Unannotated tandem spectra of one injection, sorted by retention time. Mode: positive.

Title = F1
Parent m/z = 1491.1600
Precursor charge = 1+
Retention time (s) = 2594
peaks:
mz: 730.5878, int: 37
mz: 731.6346, int: 71
mz: 745.7967, int: 10
mz: 760.6127, int: 100
mz: 761.6666, int: 27
mz: 774.7317, int: 15
mz: 775.7000, int: 6
mz: 786.6356, int: 8
mz: 787.7311, int: 13
mz: 943.7517, int: 60
$$$$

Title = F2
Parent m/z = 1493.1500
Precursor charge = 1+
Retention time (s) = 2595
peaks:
mz: 731.7015, int: 23
mz: 732.6611, int: 100
mz: 733.6297, int: 68
mz: 747.7866, int: 25
mz: 758.7424, int: 31
mz: 760.7562, int: 58
mz: 761.7355, int: 83
mz: 762.6401, int: 18
mz: 944.7178, int: 50
mz: 1434.1832, int: 37
$$$$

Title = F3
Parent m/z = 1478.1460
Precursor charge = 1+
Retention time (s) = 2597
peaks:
mz: 692.6879, int: 9
mz: 718.6226, int: 100
mz: 732.7090, int: 12
mz: 734.6150, int: 10
mz: 744.6813, int: 21
mz: 760.6571, int: 79
mz: 761.7859, int: 7
mz: 774.6482, int: 13
mz: 943.7839, int: 12
mz: 1419.2961, int: 7
$$$$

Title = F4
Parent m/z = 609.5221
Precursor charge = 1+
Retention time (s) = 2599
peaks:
mz: 269.2303, int: 6
mz: 279.2468, int: 100
mz: 285.2038, int: 7
mz: 287.2255, int: 6
mz: 305.2246, int: 20
mz: 311.2125, int: 7
mz: 355.0550, int: 19
mz: 517.5894, int: 6
mz: 535.5100, int: 6
mz: 591.5221, int: 34
$$$$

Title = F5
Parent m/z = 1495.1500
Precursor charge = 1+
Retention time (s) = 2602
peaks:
mz: 734.5920, int: 96
mz: 735.5951, int: 78
mz: 748.6177, int: 11
mz: 749.6306, int: 11
mz: 760.5961, int: 83
mz: 761.6215, int: 100
mz: 774.5858, int: 9
mz: 775.7237, int: 15
mz: 918.7844, int: 6
mz: 1436.1957, int: 10
$$$$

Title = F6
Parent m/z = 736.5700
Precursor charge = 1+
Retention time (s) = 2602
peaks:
mz: 184.0219, int: 100
mz: 185.0232, int: 29
mz: 186.0136, int: 13
$$$$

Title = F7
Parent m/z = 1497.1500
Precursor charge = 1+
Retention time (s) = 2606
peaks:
mz: 734.6257, int: 32
mz: 735.6191, int: 95
mz: 736.7133, int: 85
mz: 737.7489, int: 36
mz: 760.6685, int: 37
mz: 761.6835, int: 87
mz: 762.6680, int: 100
mz: 763.6318, int: 36
mz: 776.6477, int: 15
mz: 1438.1855, int: 15
$$$$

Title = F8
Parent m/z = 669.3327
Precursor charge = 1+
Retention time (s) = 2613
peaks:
mz: 277.2507, int: 10
mz: 295.2651, int: 100
mz: 340.0039, int: 32
mz: 651.0649, int: 4
mz: 652.2870, int: 100
$$$$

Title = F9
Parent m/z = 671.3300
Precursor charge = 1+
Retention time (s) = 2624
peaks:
mz: 277.2347, int: 5
mz: 295.2975, int: 54
mz: 296.2737, int: 25
mz: 297.3265, int: 27
mz: 340.0927, int: 10
mz: 341.0536, int: 9
mz: 341.9913, int: 21
mz: 654.2587, int: 100
$$$$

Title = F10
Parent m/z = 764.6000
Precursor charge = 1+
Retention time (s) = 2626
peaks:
mz: 184.0734, int: 100
mz: 185.0771, int: 40
mz: 186.0778, int: 40
mz: 187.0812, int: 9
$$$$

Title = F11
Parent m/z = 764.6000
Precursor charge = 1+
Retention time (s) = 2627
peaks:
mz: 184.0234, int: 100
mz: 185.0072, int: 49
mz: 186.0115, int: 47
mz: 187.0172, int: 11
mz: 378.2177, int: 6
mz: 379.3038, int: 4
mz: 609.5734, int: 12
mz: 623.5560, int: 41
mz: 705.5287, int: 7
mz: 721.4958, int: 5
$$$$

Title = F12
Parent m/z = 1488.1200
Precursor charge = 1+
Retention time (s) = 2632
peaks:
mz: 718.6919, int: 74
mz: 732.7656, int: 74
mz: 744.6682, int: 89
mz: 758.6802, int: 66
mz: 760.7058, int: 49
mz: 770.7311, int: 76
mz: 782.7242, int: 52
mz: 885.8031, int: 100
mz: 910.7870, int: 85
mz: 911.7332, int: 93
$$$$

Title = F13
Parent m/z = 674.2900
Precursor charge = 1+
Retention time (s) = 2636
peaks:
mz: 311.2259, int: 20
mz: 364.2405, int: 100
mz: 656.5832, int: 16
mz: 657.4897, int: 6
$$$$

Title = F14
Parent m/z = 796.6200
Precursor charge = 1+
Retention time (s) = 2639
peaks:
mz: 184.0192, int: 100
mz: 184.9798, int: 13
mz: 654.6067, int: 3
mz: 655.6075, int: 11
$$$$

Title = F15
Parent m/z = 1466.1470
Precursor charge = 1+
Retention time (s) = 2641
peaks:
mz: 705.9135, int: 5
mz: 706.6127, int: 100
mz: 720.7032, int: 11
mz: 732.6245, int: 15
mz: 734.6770, int: 14
mz: 760.6497, int: 80
mz: 761.6427, int: 6
mz: 774.7416, int: 14
mz: 943.7804, int: 9
mz: 1407.1670, int: 9
$$$$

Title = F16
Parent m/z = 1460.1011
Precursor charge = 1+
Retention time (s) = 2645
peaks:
mz: 308.0844, int: 14
mz: 692.3995, int: 10
mz: 719.7405, int: 20
mz: 744.7280, int: 22
mz: 758.6839, int: 8
mz: 760.6689, int: 10
mz: 770.7570, int: 12
mz: 858.6130, int: 10
mz: 884.8082, int: 100
mz: 941.7377, int: 15
$$$$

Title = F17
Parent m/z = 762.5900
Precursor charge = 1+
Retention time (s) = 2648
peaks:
mz: 184.0230, int: 100
mz: 184.9984, int: 32
mz: 186.0290, int: 12
mz: 378.2542, int: 6
$$$$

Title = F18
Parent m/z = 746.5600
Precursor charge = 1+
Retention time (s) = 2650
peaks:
mz: 184.0035, int: 100
mz: 184.9581, int: 10
mz: 577.5381, int: 9
mz: 605.5454, int: 24
mz: 623.6182, int: 4
mz: 703.4893, int: 46
$$$$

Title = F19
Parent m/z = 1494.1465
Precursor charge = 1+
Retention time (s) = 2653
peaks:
mz: 732.7285, int: 6
mz: 733.7268, int: 12
mz: 734.6803, int: 98
mz: 748.6855, int: 12
mz: 760.6282, int: 100
mz: 761.6049, int: 12
mz: 762.6465, int: 6
mz: 774.6845, int: 16
mz: 943.7578, int: 6
mz: 1435.1959, int: 7
$$$$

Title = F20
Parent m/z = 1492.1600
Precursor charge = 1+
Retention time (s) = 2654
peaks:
mz: 706.7136, int: 19
mz: 732.6302, int: 100
mz: 746.7278, int: 11
mz: 758.6716, int: 5
mz: 760.6584, int: 77
mz: 774.6577, int: 12
mz: 786.7000, int: 14
mz: 915.7772, int: 5
mz: 943.7089, int: 6
mz: 1433.2922, int: 7
$$$$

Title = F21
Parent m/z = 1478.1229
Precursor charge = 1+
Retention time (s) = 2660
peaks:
mz: 692.5820, int: 8
mz: 717.7676, int: 7
mz: 718.6028, int: 100
mz: 732.6608, int: 13
mz: 744.5898, int: 11
mz: 760.6169, int: 69
mz: 774.6390, int: 15
mz: 786.7192, int: 8
mz: 943.8195, int: 8
mz: 1419.1956, int: 7
$$$$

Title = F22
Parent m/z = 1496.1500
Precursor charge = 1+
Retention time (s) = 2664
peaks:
mz: 734.5941, int: 61
mz: 735.6260, int: 92
mz: 736.7107, int: 41
mz: 749.7299, int: 13
mz: 760.7083, int: 62
mz: 761.6495, int: 100
mz: 762.6151, int: 64
mz: 775.7684, int: 15
mz: 776.6729, int: 9
mz: 1437.2178, int: 16
$$$$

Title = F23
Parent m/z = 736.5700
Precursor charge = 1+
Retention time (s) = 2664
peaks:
mz: 184.0733, int: 100
mz: 185.0770, int: 26
mz: 186.0777, int: 12
$$$$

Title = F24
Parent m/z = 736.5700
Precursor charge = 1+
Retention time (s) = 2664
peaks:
mz: 184.0273, int: 100
mz: 185.0280, int: 31
mz: 186.0374, int: 13
mz: 378.2859, int: 4
$$$$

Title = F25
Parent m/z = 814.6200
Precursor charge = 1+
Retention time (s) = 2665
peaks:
mz: 120.9661, int: 3
mz: 164.0084, int: 4
mz: 184.0734, int: 100
mz: 185.0771, int: 22
mz: 186.0779, int: 8
mz: 651.5353, int: 3
mz: 673.5167, int: 11
$$$$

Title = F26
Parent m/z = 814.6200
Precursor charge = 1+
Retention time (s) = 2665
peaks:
mz: 184.0209, int: 100
mz: 185.0132, int: 23
mz: 186.0159, int: 7
mz: 629.6213, int: 4
mz: 673.5755, int: 57
mz: 691.6001, int: 5
mz: 755.5587, int: 7
mz: 771.5506, int: 64
$$$$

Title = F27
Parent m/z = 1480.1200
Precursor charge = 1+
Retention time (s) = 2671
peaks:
mz: 718.5471, int: 65
mz: 719.6776, int: 100
mz: 720.6376, int: 98
mz: 732.7044, int: 45
mz: 746.6672, int: 31
mz: 748.6950, int: 38
mz: 760.6481, int: 71
mz: 761.6351, int: 75
mz: 762.6698, int: 68
mz: 774.6908, int: 36
$$$$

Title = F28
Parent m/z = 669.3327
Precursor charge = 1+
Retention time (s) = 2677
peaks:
mz: 277.2863, int: 11
mz: 295.2906, int: 100
mz: 340.0006, int: 32
mz: 651.0992, int: 4
mz: 652.3149, int: 94
$$$$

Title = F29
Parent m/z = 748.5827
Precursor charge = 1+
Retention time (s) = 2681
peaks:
mz: 184.0187, int: 100
mz: 364.2468, int: 45
mz: 385.2654, int: 20
mz: 607.5491, int: 6
mz: 705.5305, int: 3
mz: 730.5549, int: 8
$$$$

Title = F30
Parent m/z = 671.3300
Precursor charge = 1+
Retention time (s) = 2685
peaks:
mz: 295.2827, int: 51
mz: 296.3239, int: 13
mz: 340.0353, int: 7
mz: 341.2423, int: 9
mz: 342.0864, int: 17
mz: 653.1986, int: 7
mz: 654.3246, int: 100
mz: 655.0480, int: 3
$$$$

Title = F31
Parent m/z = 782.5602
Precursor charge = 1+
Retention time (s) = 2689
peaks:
mz: 184.0363, int: 30
mz: 599.5572, int: 20
mz: 641.6044, int: 3
mz: 723.5529, int: 100
$$$$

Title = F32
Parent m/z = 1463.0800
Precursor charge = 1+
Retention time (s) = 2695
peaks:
mz: 483.4793, int: 8
mz: 603.6663, int: 9
mz: 692.6655, int: 9
mz: 703.6414, int: 14
mz: 718.7000, int: 11
mz: 719.6708, int: 15
mz: 744.5177, int: 27
mz: 760.7693, int: 58
mz: 786.6650, int: 8
mz: 943.8407, int: 100
$$$$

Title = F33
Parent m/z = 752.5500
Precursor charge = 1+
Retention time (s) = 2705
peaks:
mz: 363.3224, int: 17
mz: 364.2897, int: 17
mz: 365.2929, int: 22
mz: 366.2961, int: 12
mz: 390.3182, int: 53
mz: 392.3221, int: 30
mz: 393.3339, int: 38
mz: 394.3265, int: 24
mz: 611.5819, int: 100
mz: 734.6284, int: 27
$$$$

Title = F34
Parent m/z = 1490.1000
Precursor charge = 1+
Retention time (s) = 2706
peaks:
mz: 703.6035, int: 35
mz: 704.6720, int: 26
mz: 730.7377, int: 97
mz: 732.7434, int: 77
mz: 734.6353, int: 30
mz: 742.7634, int: 32
mz: 758.6736, int: 71
mz: 760.5409, int: 52
mz: 786.6432, int: 100
mz: 1431.1947, int: 36
$$$$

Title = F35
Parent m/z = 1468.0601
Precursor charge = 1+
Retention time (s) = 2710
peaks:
mz: 706.6725, int: 24
mz: 707.6395, int: 45
mz: 708.6082, int: 17
mz: 734.7007, int: 100
mz: 735.7004, int: 23
mz: 748.6660, int: 13
mz: 760.6798, int: 17
mz: 761.7235, int: 51
mz: 762.7969, int: 32
mz: 1409.2531, int: 14
$$$$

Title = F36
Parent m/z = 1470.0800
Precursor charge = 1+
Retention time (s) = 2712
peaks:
mz: 706.7919, int: 37
mz: 707.7902, int: 33
mz: 709.7014, int: 34
mz: 734.7097, int: 61
mz: 735.7065, int: 100
mz: 736.5999, int: 71
mz: 749.6885, int: 25
mz: 750.7471, int: 26
mz: 763.6277, int: 25
mz: 1411.0706, int: 36
$$$$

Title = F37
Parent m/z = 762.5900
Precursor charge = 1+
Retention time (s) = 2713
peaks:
mz: 184.0188, int: 100
mz: 185.0143, int: 29
mz: 186.0108, int: 11
mz: 378.2621, int: 11
mz: 385.2578, int: 5
$$$$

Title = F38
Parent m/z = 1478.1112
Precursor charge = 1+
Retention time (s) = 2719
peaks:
mz: 692.7198, int: 14
mz: 718.6133, int: 100
mz: 732.6586, int: 14
mz: 734.5958, int: 13
mz: 744.6559, int: 9
mz: 760.6550, int: 82
mz: 761.6378, int: 6
mz: 774.6852, int: 19
mz: 786.7670, int: 12
mz: 943.7773, int: 13
$$$$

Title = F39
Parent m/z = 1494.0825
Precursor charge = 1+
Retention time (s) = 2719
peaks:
mz: 733.6310, int: 17
mz: 734.6313, int: 100
mz: 748.7301, int: 14
mz: 760.6213, int: 99
mz: 761.6200, int: 18
mz: 762.6774, int: 11
mz: 774.6859, int: 18
mz: 943.7560, int: 11
mz: 944.7891, int: 7
mz: 1435.3331, int: 9
$$$$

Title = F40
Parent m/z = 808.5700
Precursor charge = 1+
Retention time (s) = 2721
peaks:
mz: 184.0315, int: 55
mz: 625.5540, int: 21
mz: 652.6072, int: 3
mz: 653.6108, int: 7
mz: 749.5526, int: 100
mz: 750.3589, int: 4
$$$$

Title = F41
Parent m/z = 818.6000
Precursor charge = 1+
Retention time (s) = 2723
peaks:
mz: 184.0215, int: 100
mz: 550.3441, int: 14
mz: 633.5916, int: 12
mz: 677.6123, int: 29
mz: 758.5831, int: 6
mz: 759.5878, int: 19
$$$$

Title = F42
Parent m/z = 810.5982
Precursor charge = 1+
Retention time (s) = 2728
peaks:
mz: 184.0364, int: 100
mz: 626.5384, int: 3
mz: 750.5553, int: 18
mz: 751.5510, int: 12
$$$$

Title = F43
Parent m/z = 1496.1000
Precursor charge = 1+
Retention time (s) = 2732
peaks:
mz: 734.6990, int: 66
mz: 735.6678, int: 84
mz: 736.7568, int: 49
mz: 760.6115, int: 70
mz: 761.6428, int: 100
mz: 762.8183, int: 87
mz: 763.7328, int: 19
mz: 774.7887, int: 20
mz: 775.7419, int: 22
mz: 1437.2067, int: 14
$$$$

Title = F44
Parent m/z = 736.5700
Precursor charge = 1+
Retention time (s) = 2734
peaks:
mz: 184.0734, int: 100
mz: 185.0771, int: 28
mz: 186.0779, int: 12
$$$$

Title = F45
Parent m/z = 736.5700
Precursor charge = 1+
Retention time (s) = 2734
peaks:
mz: 184.0212, int: 100
mz: 185.0051, int: 33
mz: 186.0129, int: 16
mz: 378.3669, int: 4
mz: 693.5272, int: 5
mz: 718.6558, int: 5
$$$$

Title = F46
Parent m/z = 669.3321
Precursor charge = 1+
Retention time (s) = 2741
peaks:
mz: 277.3414, int: 10
mz: 295.2787, int: 100
mz: 339.9841, int: 31
mz: 613.5656, int: 7
mz: 652.2617, int: 100
$$$$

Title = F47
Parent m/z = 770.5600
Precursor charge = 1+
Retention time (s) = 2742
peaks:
mz: 184.0161, int: 15
mz: 627.6058, int: 8
mz: 628.6334, int: 18
mz: 629.5731, int: 100
mz: 630.2983, int: 4
$$$$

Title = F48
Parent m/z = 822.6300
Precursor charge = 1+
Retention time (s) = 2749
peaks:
mz: 184.0191, int: 100
mz: 184.9550, int: 10
mz: 186.0036, int: 4
mz: 639.5737, int: 6
mz: 681.6611, int: 13
mz: 763.5862, int: 16
$$$$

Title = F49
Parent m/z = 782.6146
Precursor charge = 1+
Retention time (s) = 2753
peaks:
mz: 184.0668, int: 61
mz: 599.5908, int: 21
mz: 627.5968, int: 6
mz: 641.6281, int: 8
mz: 722.7311, int: 3
mz: 723.5535, int: 100
mz: 724.1851, int: 5
$$$$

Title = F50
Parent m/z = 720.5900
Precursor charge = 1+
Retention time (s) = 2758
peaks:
mz: 184.0059, int: 100
mz: 185.0142, int: 14
mz: 186.0246, int: 5
mz: 280.2507, int: 4
mz: 577.5528, int: 3
mz: 578.5596, int: 5
mz: 579.5739, int: 35
$$$$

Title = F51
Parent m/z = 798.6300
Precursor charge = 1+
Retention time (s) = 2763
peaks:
mz: 184.0198, int: 100
mz: 185.0130, int: 18
mz: 186.0095, int: 6
mz: 614.5737, int: 3
mz: 615.5203, int: 4
mz: 655.7093, int: 4
mz: 657.5824, int: 15
mz: 738.5635, int: 16
mz: 739.5263, int: 45
mz: 755.5394, int: 5
$$$$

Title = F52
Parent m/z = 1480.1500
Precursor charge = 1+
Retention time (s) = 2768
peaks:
mz: 718.6294, int: 48
mz: 719.7155, int: 78
mz: 720.6276, int: 58
mz: 735.6815, int: 17
mz: 745.7206, int: 18
mz: 746.6760, int: 19
mz: 760.6979, int: 66
mz: 761.6602, int: 100
mz: 762.6488, int: 58
mz: 774.7800, int: 26
$$$$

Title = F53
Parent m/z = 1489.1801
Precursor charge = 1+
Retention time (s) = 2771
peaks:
mz: 719.6890, int: 7
mz: 744.6442, int: 100
mz: 745.6362, int: 92
mz: 758.7511, int: 12
mz: 759.6776, int: 14
mz: 770.7458, int: 10
mz: 771.6344, int: 11
mz: 927.7511, int: 7
mz: 928.8265, int: 9
mz: 1430.2614, int: 7
$$$$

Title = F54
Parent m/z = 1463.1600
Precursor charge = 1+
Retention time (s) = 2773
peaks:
mz: 718.6317, int: 85
mz: 719.6207, int: 81
mz: 732.7599, int: 13
mz: 733.7299, int: 10
mz: 744.6423, int: 97
mz: 745.6554, int: 100
mz: 758.7299, int: 10
mz: 759.6852, int: 12
mz: 902.7169, int: 7
mz: 1404.2506, int: 8
$$$$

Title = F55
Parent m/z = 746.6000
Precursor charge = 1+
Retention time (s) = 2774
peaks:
mz: 184.0523, int: 100
mz: 185.0380, int: 17
mz: 186.0583, int: 5
mz: 505.3986, int: 4
mz: 605.6116, int: 16
$$$$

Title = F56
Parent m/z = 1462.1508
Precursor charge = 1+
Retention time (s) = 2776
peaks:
mz: 718.6302, int: 94
mz: 732.7367, int: 13
mz: 744.6262, int: 100
mz: 758.6500, int: 12
mz: 901.6936, int: 5
mz: 927.6859, int: 8
mz: 1403.1647, int: 5
$$$$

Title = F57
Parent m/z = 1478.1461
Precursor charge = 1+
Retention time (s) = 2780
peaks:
mz: 718.6307, int: 91
mz: 732.6238, int: 16
mz: 734.5950, int: 20
mz: 744.6436, int: 20
mz: 758.6790, int: 5
mz: 760.6371, int: 100
mz: 774.6785, int: 13
mz: 901.8029, int: 5
mz: 943.7780, int: 10
mz: 1419.2583, int: 9
$$$$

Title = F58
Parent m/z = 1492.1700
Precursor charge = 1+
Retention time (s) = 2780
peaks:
mz: 718.6012, int: 80
mz: 732.5966, int: 24
mz: 744.6107, int: 29
mz: 745.6814, int: 13
mz: 746.5900, int: 21
mz: 747.6740, int: 12
mz: 748.6172, int: 32
mz: 760.6497, int: 14
mz: 774.6283, int: 100
mz: 788.6963, int: 14
$$$$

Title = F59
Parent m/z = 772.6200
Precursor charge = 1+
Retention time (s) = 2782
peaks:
mz: 184.0219, int: 100
mz: 185.0168, int: 19
mz: 186.0124, int: 5
mz: 504.3651, int: 3
mz: 505.3709, int: 5
mz: 506.3768, int: 3
mz: 631.6178, int: 12
mz: 729.5345, int: 9
$$$$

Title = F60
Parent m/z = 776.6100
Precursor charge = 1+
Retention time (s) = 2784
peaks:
mz: 184.0164, int: 100
mz: 184.9998, int: 27
mz: 185.9963, int: 9
mz: 385.3195, int: 4
mz: 387.2834, int: 7
mz: 390.2589, int: 19
mz: 392.2809, int: 11
mz: 758.5381, int: 5
$$$$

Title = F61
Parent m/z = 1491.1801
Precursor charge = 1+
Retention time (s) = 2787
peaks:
mz: 744.5995, int: 43
mz: 745.6221, int: 71
mz: 746.6375, int: 100
mz: 747.5914, int: 69
mz: 758.7748, int: 12
mz: 760.7271, int: 9
mz: 761.7335, int: 7
mz: 772.7504, int: 7
mz: 930.8077, int: 6
mz: 1432.1837, int: 8
$$$$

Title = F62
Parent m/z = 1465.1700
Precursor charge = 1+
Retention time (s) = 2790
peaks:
mz: 718.6608, int: 44
mz: 719.6188, int: 63
mz: 720.6500, int: 39
mz: 721.7096, int: 21
mz: 744.6733, int: 14
mz: 745.6311, int: 38
mz: 746.6354, int: 100
mz: 747.7096, int: 89
mz: 760.7446, int: 14
mz: 761.6287, int: 11
$$$$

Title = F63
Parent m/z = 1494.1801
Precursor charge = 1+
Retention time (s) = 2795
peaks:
mz: 718.5863, int: 45
mz: 719.5877, int: 100
mz: 720.7040, int: 56
mz: 746.6284, int: 77
mz: 747.6378, int: 61
mz: 748.6102, int: 84
mz: 760.6019, int: 49
mz: 774.6255, int: 68
mz: 775.6183, int: 97
mz: 776.6116, int: 54
$$$$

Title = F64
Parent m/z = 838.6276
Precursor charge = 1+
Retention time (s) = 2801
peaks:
mz: 184.0375, int: 100
mz: 184.9443, int: 10
mz: 653.5826, int: 42
mz: 779.5674, int: 5
$$$$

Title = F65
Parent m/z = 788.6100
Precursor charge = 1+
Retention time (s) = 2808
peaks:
mz: 184.0296, int: 100
mz: 185.0333, int: 23
mz: 186.0229, int: 7
mz: 603.5502, int: 19
mz: 729.5942, int: 3
$$$$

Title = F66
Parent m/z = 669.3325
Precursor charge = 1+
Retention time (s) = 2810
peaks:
mz: 277.2734, int: 12
mz: 283.3105, int: 8
mz: 295.2295, int: 100
mz: 311.3051, int: 6
mz: 339.9655, int: 31
mz: 557.5245, int: 5
mz: 613.5165, int: 44
mz: 650.7863, int: 4
mz: 651.6982, int: 18
mz: 652.3107, int: 84
$$$$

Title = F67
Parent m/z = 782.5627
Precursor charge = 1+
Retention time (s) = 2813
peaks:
mz: 184.0509, int: 15
mz: 599.5546, int: 7
mz: 627.5786, int: 100
mz: 628.2629, int: 4
mz: 641.6013, int: 8
mz: 723.5156, int: 41
$$$$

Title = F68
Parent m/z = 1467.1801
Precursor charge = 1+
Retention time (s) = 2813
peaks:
mz: 718.6199, int: 20
mz: 719.6492, int: 34
mz: 720.6368, int: 88
mz: 721.6548, int: 75
mz: 746.6933, int: 83
mz: 747.6673, int: 100
mz: 748.6658, int: 52
mz: 749.7426, int: 28
mz: 761.7463, int: 15
mz: 1408.2959, int: 19
$$$$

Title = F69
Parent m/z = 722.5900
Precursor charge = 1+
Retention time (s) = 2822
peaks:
mz: 124.9997, int: 5
mz: 184.0731, int: 100
mz: 185.0768, int: 29
mz: 186.0775, int: 11
$$$$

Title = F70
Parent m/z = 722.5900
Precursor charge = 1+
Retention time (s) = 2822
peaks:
mz: 184.0365, int: 100
mz: 185.0156, int: 32
mz: 186.0335, int: 15
mz: 364.2362, int: 6
mz: 663.4918, int: 14
$$$$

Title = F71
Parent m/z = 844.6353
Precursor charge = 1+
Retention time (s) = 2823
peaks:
mz: 182.1280, int: 100
mz: 184.0115, int: 4
mz: 659.6458, int: 23
mz: 784.5909, int: 44
mz: 785.6375, int: 54
mz: 786.6531, int: 4
$$$$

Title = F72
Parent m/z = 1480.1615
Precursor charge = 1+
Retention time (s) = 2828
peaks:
mz: 719.6678, int: 14
mz: 720.6402, int: 100
mz: 734.6100, int: 42
mz: 746.6566, int: 53
mz: 747.6733, int: 12
mz: 748.7018, int: 15
mz: 760.6400, int: 72
mz: 761.6382, int: 18
mz: 774.5764, int: 15
mz: 943.7701, int: 12
$$$$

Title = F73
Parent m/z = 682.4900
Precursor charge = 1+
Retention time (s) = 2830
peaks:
mz: 264.2714, int: 68
mz: 297.3215, int: 11
mz: 311.3177, int: 17
mz: 502.6011, int: 100
mz: 504.5529, int: 8
mz: 520.5532, int: 28
mz: 536.5850, int: 48
mz: 558.5513, int: 41
mz: 665.6569, int: 63
mz: 667.9730, int: 9
$$$$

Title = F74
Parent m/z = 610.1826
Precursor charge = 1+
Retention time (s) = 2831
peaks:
mz: 149.0449, int: 35
mz: 221.0845, int: 46
mz: 239.0951, int: 26
mz: 281.0511, int: 24
mz: 285.0096, int: 100
mz: 299.0616, int: 40
mz: 355.0701, int: 81
mz: 400.9846, int: 18
mz: 441.2101, int: 17
mz: 497.2719, int: 23
$$$$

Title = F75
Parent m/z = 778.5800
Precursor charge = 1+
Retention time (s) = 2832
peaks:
mz: 386.2628, int: 5
mz: 387.2631, int: 4
mz: 389.3158, int: 41
mz: 390.2352, int: 100
mz: 390.8353, int: 5
mz: 392.2687, int: 11
mz: 393.2709, int: 12
mz: 394.2876, int: 7
mz: 637.5654, int: 8
mz: 760.5919, int: 17
$$$$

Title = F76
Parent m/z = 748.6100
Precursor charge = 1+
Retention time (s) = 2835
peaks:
mz: 184.0299, int: 100
mz: 185.0139, int: 26
mz: 186.0156, int: 11
mz: 364.2328, int: 4
$$$$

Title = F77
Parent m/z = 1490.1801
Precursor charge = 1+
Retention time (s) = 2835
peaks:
mz: 720.6747, int: 12
mz: 744.6512, int: 67
mz: 745.6888, int: 5
mz: 746.6315, int: 100
mz: 758.6626, int: 8
mz: 760.7473, int: 11
mz: 770.7027, int: 7
mz: 772.7340, int: 13
mz: 927.7266, int: 9
mz: 1431.1947, int: 6
$$$$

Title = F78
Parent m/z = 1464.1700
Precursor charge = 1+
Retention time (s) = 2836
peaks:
mz: 718.6240, int: 59
mz: 719.6183, int: 7
mz: 720.6409, int: 33
mz: 732.7045, int: 10
mz: 744.6383, int: 24
mz: 746.6560, int: 100
mz: 758.6490, int: 6
mz: 760.6335, int: 10
mz: 901.7332, int: 9
mz: 1405.2152, int: 9
$$$$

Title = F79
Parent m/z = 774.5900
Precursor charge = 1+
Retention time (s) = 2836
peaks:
mz: 184.0104, int: 100
mz: 185.0261, int: 12
mz: 186.0186, int: 4
mz: 731.5380, int: 12
$$$$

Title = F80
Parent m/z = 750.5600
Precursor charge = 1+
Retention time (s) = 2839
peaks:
mz: 184.0466, int: 79
mz: 185.0394, int: 34
mz: 186.0272, int: 26
mz: 359.2602, int: 21
mz: 361.2539, int: 16
mz: 364.2627, int: 100
mz: 387.2925, int: 45
mz: 390.2889, int: 57
mz: 392.2842, int: 56
mz: 732.5766, int: 28
$$$$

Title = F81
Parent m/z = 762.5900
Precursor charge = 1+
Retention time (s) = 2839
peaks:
mz: 184.0249, int: 100
mz: 185.0204, int: 24
mz: 186.0145, int: 10
mz: 378.2908, int: 4
mz: 577.5575, int: 5
$$$$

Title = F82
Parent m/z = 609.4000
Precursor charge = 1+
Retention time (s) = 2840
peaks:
mz: 384.1426, int: 5
mz: 385.1466, int: 5
mz: 439.2030, int: 5
mz: 440.2059, int: 28
mz: 441.2093, int: 33
mz: 495.2618, int: 6
mz: 496.2686, int: 50
mz: 497.2714, int: 100
mz: 553.3344, int: 11
$$$$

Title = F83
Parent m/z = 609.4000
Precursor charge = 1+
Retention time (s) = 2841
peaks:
mz: 355.1087, int: 29
mz: 496.3400, int: 5
mz: 497.3195, int: 11
mz: 552.4169, int: 24
mz: 553.3756, int: 100
mz: 553.9937, int: 4
$$$$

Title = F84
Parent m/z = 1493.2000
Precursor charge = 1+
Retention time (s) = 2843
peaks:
mz: 721.6832, int: 7
mz: 746.6592, int: 92
mz: 747.6432, int: 100
mz: 760.6526, int: 13
mz: 761.7268, int: 14
mz: 772.7036, int: 7
mz: 773.7642, int: 8
mz: 929.7208, int: 7
mz: 930.7443, int: 9
mz: 1434.1628, int: 7
$$$$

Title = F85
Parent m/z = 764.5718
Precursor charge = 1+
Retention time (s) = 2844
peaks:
mz: 184.0261, int: 24
mz: 373.3313, int: 8
mz: 378.2982, int: 100
mz: 387.2880, int: 56
mz: 392.3342, int: 25
mz: 404.3582, int: 17
mz: 406.4131, int: 9
mz: 623.5750, int: 54
mz: 663.6470, int: 9
mz: 746.6229, int: 26
$$$$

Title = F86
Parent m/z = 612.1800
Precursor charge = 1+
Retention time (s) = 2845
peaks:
mz: 149.0448, int: 28
mz: 221.0846, int: 38
mz: 239.0953, int: 21
mz: 285.0096, int: 54
mz: 286.0100, int: 21
mz: 287.0067, int: 41
mz: 299.0614, int: 26
mz: 355.0700, int: 63
mz: 356.0706, int: 35
mz: 357.0675, int: 100
$$$$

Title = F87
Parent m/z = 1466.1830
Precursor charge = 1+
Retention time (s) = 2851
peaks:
mz: 720.6174, int: 87
mz: 721.7031, int: 4
mz: 734.6762, int: 13
mz: 746.6234, int: 100
mz: 747.7512, int: 6
mz: 760.6649, int: 17
mz: 903.6619, int: 7
mz: 929.7200, int: 9
mz: 1407.1661, int: 6
$$$$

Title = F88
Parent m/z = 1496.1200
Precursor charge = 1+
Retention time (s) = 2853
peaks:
mz: 721.6621, int: 16
mz: 746.7819, int: 21
mz: 747.6765, int: 67
mz: 748.6774, int: 100
mz: 749.6466, int: 55
mz: 750.5928, int: 29
mz: 761.8799, int: 12
mz: 762.7566, int: 14
mz: 763.6707, int: 10
mz: 775.7599, int: 11
$$$$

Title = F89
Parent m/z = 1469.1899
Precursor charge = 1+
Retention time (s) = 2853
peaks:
mz: 720.7558, int: 37
mz: 721.6396, int: 83
mz: 722.6487, int: 64
mz: 723.7145, int: 36
mz: 746.6896, int: 36
mz: 747.6804, int: 72
mz: 748.6528, int: 100
mz: 749.6799, int: 50
mz: 761.7134, int: 13
mz: 1410.2783, int: 15
$$$$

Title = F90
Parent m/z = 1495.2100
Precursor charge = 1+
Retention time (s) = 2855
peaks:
mz: 720.6360, int: 15
mz: 721.6671, int: 11
mz: 746.7244, int: 45
mz: 747.6961, int: 99
mz: 748.6821, int: 100
mz: 749.7012, int: 36
mz: 761.7548, int: 19
mz: 762.7985, int: 13
mz: 774.7988, int: 14
mz: 775.7651, int: 9
$$$$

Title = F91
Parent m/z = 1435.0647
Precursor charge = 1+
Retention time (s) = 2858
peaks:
mz: 419.3043, int: 5
mz: 690.6365, int: 18
mz: 692.7899, int: 11
mz: 718.6141, int: 100
mz: 720.6930, int: 12
mz: 744.7003, int: 12
mz: 746.7791, int: 21
mz: 901.8475, int: 5
mz: 930.8307, int: 9
mz: 1377.1249, int: 10
$$$$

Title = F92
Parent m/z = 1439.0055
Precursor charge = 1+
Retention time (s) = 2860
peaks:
mz: 692.6962, int: 10
mz: 693.6536, int: 11
mz: 718.5777, int: 71
mz: 719.6464, int: 62
mz: 720.7122, int: 100
mz: 721.5686, int: 73
mz: 732.7507, int: 14
mz: 734.7784, int: 15
mz: 735.6661, int: 20
mz: 901.7412, int: 12
$$$$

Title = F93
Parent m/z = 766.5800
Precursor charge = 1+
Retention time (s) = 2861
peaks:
mz: 184.0453, int: 28
mz: 625.5726, int: 100
mz: 626.2378, int: 3
mz: 707.5668, int: 44
mz: 723.5643, int: 9
$$$$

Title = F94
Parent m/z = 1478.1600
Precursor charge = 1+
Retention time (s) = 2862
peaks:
mz: 718.6748, int: 46
mz: 720.6495, int: 32
mz: 732.6010, int: 55
mz: 734.6841, int: 12
mz: 744.6140, int: 15
mz: 746.6212, int: 100
mz: 758.6755, int: 23
mz: 760.6982, int: 49
mz: 772.6278, int: 14
mz: 1419.3547, int: 10
$$$$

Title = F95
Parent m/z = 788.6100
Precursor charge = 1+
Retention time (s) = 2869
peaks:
mz: 184.0281, int: 100
mz: 185.0273, int: 17
mz: 186.0251, int: 6
mz: 603.5786, int: 18
$$$$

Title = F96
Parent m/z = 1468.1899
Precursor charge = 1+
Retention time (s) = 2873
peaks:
mz: 720.6594, int: 56
mz: 721.6591, int: 81
mz: 722.6569, int: 46
mz: 734.6783, int: 10
mz: 735.6909, int: 13
mz: 746.6999, int: 50
mz: 747.6699, int: 100
mz: 748.6821, int: 56
mz: 761.7658, int: 15
mz: 1409.2242, int: 16
$$$$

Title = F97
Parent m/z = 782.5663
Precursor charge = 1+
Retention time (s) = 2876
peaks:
mz: 184.0123, int: 39
mz: 599.5593, int: 18
mz: 627.5847, int: 34
mz: 641.6235, int: 31
mz: 722.7543, int: 3
mz: 723.5643, int: 100
$$$$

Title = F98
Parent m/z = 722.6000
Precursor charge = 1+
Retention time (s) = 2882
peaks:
mz: 124.9996, int: 4
mz: 184.0731, int: 100
mz: 185.0768, int: 28
mz: 186.0775, int: 11
$$$$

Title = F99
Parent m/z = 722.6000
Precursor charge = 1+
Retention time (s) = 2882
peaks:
mz: 184.0227, int: 100
mz: 185.0174, int: 33
mz: 186.0025, int: 14
mz: 663.4671, int: 13
$$$$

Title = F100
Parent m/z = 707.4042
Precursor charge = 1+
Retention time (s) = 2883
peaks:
mz: 184.0329, int: 43
mz: 185.0438, int: 7
mz: 322.0173, int: 27
mz: 333.3211, int: 22
mz: 351.3423, int: 100
mz: 566.6847, int: 6
mz: 690.3315, int: 54
$$$$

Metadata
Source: Homo sapiens
Instrument: LTQ Orbitrap Velos
Preparation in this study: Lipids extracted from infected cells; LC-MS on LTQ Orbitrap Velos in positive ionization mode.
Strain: 2B4
Dose: MOI 5
Material: cells
Method: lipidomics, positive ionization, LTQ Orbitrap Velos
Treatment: icSARS-CoV delta ORF6 mutant infection
Time: 48 h post-infection
Project: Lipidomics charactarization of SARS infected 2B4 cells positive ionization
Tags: proteomics
Accession: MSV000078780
